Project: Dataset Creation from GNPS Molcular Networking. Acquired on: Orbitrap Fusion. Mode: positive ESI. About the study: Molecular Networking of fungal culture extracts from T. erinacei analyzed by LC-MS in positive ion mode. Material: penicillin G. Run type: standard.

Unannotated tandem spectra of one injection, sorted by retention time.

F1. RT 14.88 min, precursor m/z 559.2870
ProductMz  rel_int
---------------------
177.161    11
231.108    17
275.139    13
319.310    10
337.046    10
381.187    15
409.195    22
453.174    24
471.214    12
513.253    14
515.310    12
531.281    91
541.221    100
542.234    11

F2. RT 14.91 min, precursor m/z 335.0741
ProductMz  rel_int
---------------------
114.018    1
159.994    5
176.036    4
202.071    1
217.033    100
220.043    16
317.109    22
318.166    1

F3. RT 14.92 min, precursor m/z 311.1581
ProductMz  rel_int
---------------------
193.112    10
194.053    1
242.127    3
279.077    100
280.054    17
293.096    3

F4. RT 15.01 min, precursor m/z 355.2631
ProductMz  rel_int
---------------------
109.112    13
127.085    87
128.083    6
137.170    16
155.063    100
156.092    5
249.147    1
326.960    3

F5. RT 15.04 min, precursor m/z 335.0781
ProductMz  rel_int
---------------------
159.992    6
176.025    6
202.008    2
203.095    2
217.083    100
217.830    1
220.028    17
306.955    3
317.063    29
317.916    3

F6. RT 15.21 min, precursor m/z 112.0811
ProductMz  rel_int
---------------------
57.979     7
69.007     2
71.042     20
83.046     11
85.068     100

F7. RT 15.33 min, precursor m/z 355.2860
ProductMz  rel_int
---------------------
109.016    11
109.947    1
127.094    74
128.013    6
137.126    9
155.151    100
156.064    10

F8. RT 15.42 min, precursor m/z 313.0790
ProductMz  rel_int
---------------------
181.045    100
181.899    3
195.964    2
198.046    13
213.120    3
216.092    13
231.979    9
235.160    15
239.045    19
241.941    4
269.104    39
270.062    28
295.002    14
296.040    8

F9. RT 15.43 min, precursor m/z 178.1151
ProductMz  rel_int
---------------------
58.997     3
69.995     15
70.924     14
71.981     4
98.069     76
99.061     100
100.017    84
136.045    4
149.057    9
150.054    9
151.004    4
159.170    11
160.110    23
164.011    7

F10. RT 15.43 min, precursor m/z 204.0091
ProductMz  rel_int
---------------------
78.961     4
86.003     2
129.984    15
131.095    2
141.980    7
160.036    100
161.049    11
170.168    4

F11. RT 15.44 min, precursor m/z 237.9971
ProductMz  rel_int
---------------------
71.971     1
120.010    52
120.874    1
198.136    19
210.982    100
212.009    7
219.983    10

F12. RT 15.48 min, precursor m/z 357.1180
ProductMz  rel_int
---------------------
181.074    24
182.056    21
198.056    100
198.878    6
239.063    9
239.985    1
253.121    6
313.123    25
314.028    2
329.068    3

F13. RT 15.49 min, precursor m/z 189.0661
ProductMz  rel_int
---------------------
68.984     33
87.066     3
88.982     7
96.965     2
115.055    7
116.082    5
128.070    4
133.041    5
143.037    100
144.038    4
145.084    2
160.059    27
161.070    3
172.062    8

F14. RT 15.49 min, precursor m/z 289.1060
ProductMz  rel_int
---------------------
91.030     13
126.080    12
153.978    12
188.995    16
190.039    39
191.003    30
210.987    17
243.129    100
244.115    19
245.084    42
246.170    12
261.045    11
262.117    8
271.044    49

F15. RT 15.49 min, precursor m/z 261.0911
ProductMz  rel_int
---------------------
87.120     2
113.991    5
126.036    100
126.877    3
136.112    1
143.030    61
143.938    6
175.066    1
187.128    2
216.109    5
243.128    25
244.095    2

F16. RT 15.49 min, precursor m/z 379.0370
ProductMz  rel_int
---------------------
204.006    100
205.054    5
211.002    1
238.049    55
238.964    6
263.949    6
275.059    1
317.050    12
318.016    1
335.054    8

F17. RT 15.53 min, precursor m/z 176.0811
ProductMz  rel_int
---------------------
70.002     12
98.019     100
99.016     4
148.122    12

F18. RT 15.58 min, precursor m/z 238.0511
ProductMz  rel_int
---------------------
72.032     4
119.977    61
195.001    4
197.904    24
211.036    100
211.982    12
219.977    32
222.075    2

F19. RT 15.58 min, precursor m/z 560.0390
ProductMz  rel_int
---------------------
204.055    19
204.993    1
379.018    15
379.819    2
384.992    100
386.033    17

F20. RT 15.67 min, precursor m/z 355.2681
ProductMz  rel_int
---------------------
127.099    100
137.144    13
145.081    2
155.124    94
156.025    6
173.142    1

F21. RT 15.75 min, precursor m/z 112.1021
ProductMz  rel_int
---------------------
57.976     5
68.990     1
71.036     21
83.025     11
85.082     100

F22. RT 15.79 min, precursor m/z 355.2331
ProductMz  rel_int
---------------------
109.129    11
110.090    1
127.090    82
128.080    1
137.066    15
155.116    100
156.118    7
173.216    2
347.098    2

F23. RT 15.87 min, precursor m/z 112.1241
ProductMz  rel_int
---------------------
58.013     7
69.035     2
70.997     20
83.022     10
85.102     100

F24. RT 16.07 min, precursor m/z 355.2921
ProductMz  rel_int
---------------------
127.146    86
128.125    8
137.140    9
155.102    100
156.074    11
228.771    1
310.139    2

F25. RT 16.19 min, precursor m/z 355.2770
ProductMz  rel_int
---------------------
104.983    1
109.085    14
127.103    84
128.031    6
137.097    10
154.193    1
155.119    100
156.144    3

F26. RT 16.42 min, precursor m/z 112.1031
ProductMz  rel_int
---------------------
58.007     9
69.036     2
71.063     20
82.977     11
85.063     100

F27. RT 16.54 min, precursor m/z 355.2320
ProductMz  rel_int
---------------------
109.039    10
127.147    70
128.090    2
137.073    12
144.944    1
155.122    100
156.133    9

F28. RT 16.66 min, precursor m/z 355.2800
ProductMz  rel_int
---------------------
109.092    11
127.106    84
128.166    4
137.137    7
137.961    2
155.041    100
155.855    11
288.697    2
310.928    1

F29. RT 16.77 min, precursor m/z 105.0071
ProductMz  rel_int
---------------------
77.066     100
77.903     11
95.002     4

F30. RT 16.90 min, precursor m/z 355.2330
ProductMz  rel_int
---------------------
127.085    78
128.082    6
137.080    6
155.135    100
156.182    6
173.179    1
200.973    1
294.700    1
340.915    2

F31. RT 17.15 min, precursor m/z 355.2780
ProductMz  rel_int
---------------------
109.113    11
127.090    85
128.093    7
137.013    15
155.107    100
156.114    11
201.026    2

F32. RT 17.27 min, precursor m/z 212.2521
ProductMz  rel_int
---------------------
69.037     65
70.008     7
72.095     100
82.992     49
84.064     7
100.119    6
111.100    8
114.083    3

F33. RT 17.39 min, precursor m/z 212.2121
ProductMz  rel_int
---------------------
67.054     8
68.929     24
71.097     20
72.050     100
83.035     45
85.082     25
185.114    9

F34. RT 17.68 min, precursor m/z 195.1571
ProductMz  rel_int
---------------------
95.113     10
111.070    4
121.096    2
123.118    3
125.122    36
135.120    6
139.121    100
149.127    87
151.174    87
153.022    14
167.145    91
177.144    4

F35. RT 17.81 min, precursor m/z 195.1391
ProductMz  rel_int
---------------------
109.094    99
111.027    4
120.978    2
123.129    4
125.130    40
135.128    4
137.049    5
139.067    100
149.089    93
149.891    5
151.146    94
153.063    13
167.134    86
177.114    4

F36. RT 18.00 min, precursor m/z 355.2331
ProductMz  rel_int
---------------------
109.101    10
127.076    74
128.083    4
155.160    100
156.082    8
251.006    1
335.231    1

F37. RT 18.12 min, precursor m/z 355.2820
ProductMz  rel_int
---------------------
127.119    60
137.163    14
155.171    100
156.071    10
176.784    1
296.078    2
337.224    1

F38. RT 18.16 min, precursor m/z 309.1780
ProductMz  rel_int
---------------------
102.103    2
112.976    1
128.085    21
129.078    2
136.103    2
146.101    7
174.090    100
175.003    5
177.103    9
178.121    2
263.101    49
264.154    9
291.250    3
292.055    10

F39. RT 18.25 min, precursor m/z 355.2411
ProductMz  rel_int
---------------------
109.026    11
127.053    71
128.155    3
137.051    7
153.810    1
155.171    100
156.169    5
173.070    2
201.212    1
340.254    1

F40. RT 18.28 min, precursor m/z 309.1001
ProductMz  rel_int
---------------------
100.024    2
102.039    2
128.082    24
136.112    2
146.066    7
174.056    100
175.039    5
177.079    11
178.109    2
191.088    2
263.087    56
264.083    5
291.171    2
292.049    11

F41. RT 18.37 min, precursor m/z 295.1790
ProductMz  rel_int
---------------------
133.095    6
161.115    2
175.067    5
179.144    12
193.093    9
203.184    2
211.142    3
221.135    19
235.128    21
239.102    100
240.051    5
259.139    2
277.146    42
278.190    2

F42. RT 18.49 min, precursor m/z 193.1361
ProductMz  rel_int
---------------------
83.044     4
105.126    3
107.139    3
109.033    4
123.111    14
133.088    3
137.126    23
147.146    9
151.068    100
152.104    12
165.173    21
166.074    4
175.144    11
179.075    5

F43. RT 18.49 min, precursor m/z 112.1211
ProductMz  rel_int
---------------------
58.010     6
68.990     2
71.027     19
83.017     11
85.047     100

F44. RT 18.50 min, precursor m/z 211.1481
ProductMz  rel_int
---------------------
95.053     3
137.009    6
141.055    4
151.124    100
155.047    38
169.057    1
193.067    14

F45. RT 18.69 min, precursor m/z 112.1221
ProductMz  rel_int
---------------------
57.960     6
69.096     1
71.013     21
83.013     11
85.094     100

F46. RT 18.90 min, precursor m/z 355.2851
ProductMz  rel_int
---------------------
127.163    82
128.083    3
137.147    15
155.149    100
156.123    4
173.087    1
213.186    1

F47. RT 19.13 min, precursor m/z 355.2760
ProductMz  rel_int
---------------------
109.093    12
127.126    84
128.092    5
155.124    100
156.086    5
211.229    2

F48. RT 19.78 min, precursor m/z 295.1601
ProductMz  rel_int
---------------------
111.115    3
165.116    5
197.156    2
207.005    1
221.189    2
238.107    2
239.137    4
249.218    22
267.163    68
267.944    3
277.142    100
277.998    5

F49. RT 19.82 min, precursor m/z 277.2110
ProductMz  rel_int
---------------------
137.117    2
175.151    2
193.082    9
203.096    16
204.033    1
221.089    66
222.085    7
231.123    8
232.146    1
241.151    1
249.183    100
250.072    11
259.152    30
260.020    5

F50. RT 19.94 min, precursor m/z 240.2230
ProductMz  rel_int
---------------------
71.000     4
79.032     1
81.052     14
85.103     11
97.036     6
99.041     3
109.116    64
110.139    5
123.159    11
165.150    11
166.088    2
183.179    100
184.109    15
212.155    4

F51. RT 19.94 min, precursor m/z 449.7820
ProductMz  rel_int
---------------------
315.883    1
359.796    37
360.763    7
377.844    4
378.728    1
403.948    3
404.777    100
405.791    25
422.129    2
422.759    7
423.814    2

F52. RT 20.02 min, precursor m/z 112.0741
ProductMz  rel_int
---------------------
57.982     8
69.072     2
71.031     17
83.085     10
85.006     100

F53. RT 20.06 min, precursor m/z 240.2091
ProductMz  rel_int
---------------------
71.073     5
81.043     14
83.078     13
85.069     8
95.095     44
96.031     4
97.099     6
109.147    53
110.147    3
123.126    14
165.127    8
183.128    100
184.202    11
212.126    4

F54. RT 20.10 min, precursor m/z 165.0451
ProductMz  rel_int
---------------------
91.121     3
119.020    6
123.018    100
124.021    6
137.084    31
138.127    2
147.021    10

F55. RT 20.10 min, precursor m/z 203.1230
ProductMz  rel_int
---------------------
119.038    3
121.086    3
123.108    2
133.044    5
147.118    3
157.035    2
161.120    100
161.978    18
174.063    2
175.126    48
176.013    8
185.058    4
187.084    2
188.114    2

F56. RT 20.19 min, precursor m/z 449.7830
ProductMz  rel_int
---------------------
283.158    3
313.292    6
314.248    1
358.942    2
359.792    39
360.790    7
377.756    5
403.941    5
404.773    100
405.788    22
406.801    1
422.811    6
423.761    2
432.085    1

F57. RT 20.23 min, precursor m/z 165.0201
ProductMz  rel_int
---------------------
91.083     2
118.989    7
120.100    1
123.018    100
124.059    6
136.093    1
137.063    48
138.155    2
147.013    13

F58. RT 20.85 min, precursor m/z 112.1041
ProductMz  rel_int
---------------------
57.963     6
69.015     2
71.056     16
83.053     11
85.021     100

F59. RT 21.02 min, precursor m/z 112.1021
ProductMz  rel_int
---------------------
57.981     6
68.969     2
70.996     20
83.021     10
85.002     100

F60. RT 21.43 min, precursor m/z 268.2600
ProductMz  rel_int
---------------------
81.055     24
82.081     5
83.094     11
96.053     9
97.112     16
99.025     4
109.095    32
110.146    5
111.082    20
123.097    33
137.094    20
193.077    10
211.190    100
212.208    13

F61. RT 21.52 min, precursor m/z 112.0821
ProductMz  rel_int
---------------------
58.021     6
69.003     2
71.032     17
83.074     12
85.047     100

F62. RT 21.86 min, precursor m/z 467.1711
ProductMz  rel_int
---------------------
198.954    12
243.000    11
311.086    35
312.089    5
330.906    1
336.996    2
355.031    100
356.012    21
398.849    7
399.918    3

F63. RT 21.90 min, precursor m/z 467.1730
ProductMz  rel_int
---------------------
198.955    11
242.965    11
243.785    1
311.104    36
312.019    5
337.004    2
355.031    100
356.078    18
398.794    4

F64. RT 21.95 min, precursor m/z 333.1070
ProductMz  rel_int
---------------------
202.940    29
203.868    2
220.956    100
221.793    6
315.092    10

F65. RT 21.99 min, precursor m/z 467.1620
ProductMz  rel_int
---------------------
198.991    11
242.969    10
311.115    31
312.038    5
336.963    1
355.040    100
356.022    18
398.877    3

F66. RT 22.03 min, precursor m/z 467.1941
ProductMz  rel_int
---------------------
198.988    12
242.952    10
311.110    35
312.073    5
337.082    1
355.090    100
356.037    16
398.909    2

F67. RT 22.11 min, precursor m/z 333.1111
ProductMz  rel_int
---------------------
202.919    29
203.872    1
221.000    100
222.025    4
315.075    10

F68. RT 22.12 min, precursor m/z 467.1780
ProductMz  rel_int
---------------------
198.976    13
242.959    10
311.106    36
312.081    6
337.055    1
355.071    100
356.062    17
398.826    3

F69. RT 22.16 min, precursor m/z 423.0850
ProductMz  rel_int
---------------------
113.090    4
133.136    3
177.041    4
180.993    40
185.146    2
199.027    100
229.203    5
239.105    4
240.165    3
273.190    4
283.161    17
309.780    5
310.956    61
379.339    2

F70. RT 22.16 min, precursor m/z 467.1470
ProductMz  rel_int
---------------------
199.015    13
242.940    10
311.114    36
312.050    6
337.076    1
355.071    100
356.059    16

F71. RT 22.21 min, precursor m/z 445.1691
ProductMz  rel_int
---------------------
202.971    26
221.014    35
221.858    1
315.063    18
315.983    1
333.064    100
333.952    8
370.756    1
371.784    11
389.747    2
400.734    1

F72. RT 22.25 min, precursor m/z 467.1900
ProductMz  rel_int
---------------------
198.975    11
242.952    10
311.068    36
312.048    6
336.987    2
355.065    100
356.018    15

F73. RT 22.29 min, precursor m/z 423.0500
ProductMz  rel_int
---------------------
113.118    4
133.142    1
177.082    2
180.989    42
198.946    100
199.772    5
229.120    1
239.139    3
240.173    2
283.194    6
310.970    72
311.799    1
405.491    1

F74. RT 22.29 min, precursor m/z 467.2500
ProductMz  rel_int
---------------------
198.993    12
242.983    10
311.093    36
312.046    5
337.035    2
355.072    100
356.016    17

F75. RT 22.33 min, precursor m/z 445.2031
ProductMz  rel_int
---------------------
202.977    23
220.979    36
221.910    2
315.045    19
315.891    1
332.414    2
333.120    100
334.106    9
371.775    8
389.742    1
400.787    1

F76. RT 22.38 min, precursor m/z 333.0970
ProductMz  rel_int
---------------------
203.015    30
220.936    100
315.072    11

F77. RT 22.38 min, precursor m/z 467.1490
ProductMz  rel_int
---------------------
198.961    11
242.921    10
311.089    35
312.038    5
337.015    2
355.078    100
356.035    16

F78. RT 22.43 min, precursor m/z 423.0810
ProductMz  rel_int
---------------------
113.115    5
180.924    37
198.988    100
199.889    2
239.129    4
240.213    2
283.176    4
310.347    12
311.068    57
311.707    2

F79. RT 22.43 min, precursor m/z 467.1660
ProductMz  rel_int
---------------------
198.973    12
242.944    10
311.103    37
312.057    6
337.097    1
355.041    100
356.013    18

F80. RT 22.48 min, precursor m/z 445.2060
ProductMz  rel_int
---------------------
202.999    21
203.891    2
221.007    34
221.989    2
315.077    21
316.116    2
332.302    1
333.084    100
334.070    9
371.765    8
389.787    2

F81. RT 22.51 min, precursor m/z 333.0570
ProductMz  rel_int
---------------------
202.980    31
220.992    100
221.948    2
315.074    10

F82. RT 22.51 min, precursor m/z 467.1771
ProductMz  rel_int
---------------------
198.935    11
242.972    10
311.100    36
312.015    7
337.096    2
355.048    100
356.045    16

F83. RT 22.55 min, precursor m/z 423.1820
ProductMz  rel_int
---------------------
113.052    4
181.022    37
199.032    100
199.779    5
239.099    3
240.135    2
283.132    2
309.195    1
310.251    12
311.033    66
311.877    2
405.215    2

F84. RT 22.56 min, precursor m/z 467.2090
ProductMz  rel_int
---------------------
198.946    13
242.970    10
311.084    34
312.063    5
337.029    1
355.038    100
355.988    16

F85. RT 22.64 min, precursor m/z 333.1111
ProductMz  rel_int
---------------------
202.968    29
203.881    2
220.987    100
315.052    11
316.050    1

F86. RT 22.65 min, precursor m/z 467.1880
ProductMz  rel_int
---------------------
198.974    12
242.953    10
311.098    34
312.053    5
337.017    1
355.053    100
356.054    17

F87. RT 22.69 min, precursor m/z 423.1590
ProductMz  rel_int
---------------------
113.140    6
180.900    29
198.980    100
199.918    2
239.188    4
240.153    4
283.121    3
308.946    1
309.899    5
311.017    55

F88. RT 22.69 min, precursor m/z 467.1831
ProductMz  rel_int
---------------------
198.990    11
242.953    9
243.803    1
311.075    34
312.066    5
355.045    100
356.028    16

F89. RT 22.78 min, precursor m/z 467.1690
ProductMz  rel_int
---------------------
198.958    12
242.948    10
243.843    2
311.072    33
312.016    6
337.116    1
355.027    100
356.052    18

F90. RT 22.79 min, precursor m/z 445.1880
ProductMz  rel_int
---------------------
202.929    21
221.041    32
222.047    2
315.081    17
316.039    2
333.056    100
334.040    10
355.803    1
371.748    11
389.752    2
400.741    1

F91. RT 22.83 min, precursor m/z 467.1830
ProductMz  rel_int
---------------------
199.002    12
242.944    11
311.096    36
312.092    5
337.081    1
355.049    100
356.030    15
